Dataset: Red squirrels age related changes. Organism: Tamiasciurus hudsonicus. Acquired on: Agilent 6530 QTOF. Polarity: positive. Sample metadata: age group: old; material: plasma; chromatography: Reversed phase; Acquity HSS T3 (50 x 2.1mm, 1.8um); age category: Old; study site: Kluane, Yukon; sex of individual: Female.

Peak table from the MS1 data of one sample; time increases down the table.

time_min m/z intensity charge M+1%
23.78 664.481 2.7e3 - -
23.78 822.563 1.3e4 1 49
23.79 884.605 7.4e3 1 54
23.79 862.608 3.5e3 - -
23.79 419.765 2.6e3 - -
23.80 380.267 1.4e4 2 42
23.80 406.759 5.3e3 2 57
23.80 848.575 5.3e3 1 56
23.81 169.984 7.6e3 - -
23.81 731.569 5.8e3 1 58
23.81 113.976 4.3e3 - -
23.81 753.551 4.3e3 - -
23.81 139.983 3.5e3 - -
23.81 409.768 3.0e3 - -
23.81 92.967 2.6e3 - -
23.83 599.430 1.1e4 1 43
23.83 738.549 9.8e3 1 59
23.83 931.765 2.7e3 - -
23.83 155.003 3.9e3 - -
23.83 396.745 3.7e3 2 51
23.83 879.742 3.6e3 - -
23.83 699.545 3.4e3 1 54
23.83 881.752 2.6e3 - -
23.84 677.554 3.5e3 - -
23.85 776.524 1.7e4 1 50
23.85 846.546 3.0e3 - -
23.86 559.395 1.1e4 2 76
23.86 784.507 7.8e3 - -
23.86 393.757 7.5e3 2 48
23.86 708.529 6.8e3 2 87
23.86 373.245 5.1e3 2 51
23.86 755.030 4.9e3 - -
23.86 756.542 4.9e3 1 42
23.86 568.384 4.6e3 2 76
23.86 773.520 4.6e3 - -
23.86 394.755 4.2e3 2 49
23.86 763.530 3.5e3 - -
23.86 374.241 3.0e3 - -
23.86 764.524 2.9e3 - -
23.86 851.554 2.9e3 1 70
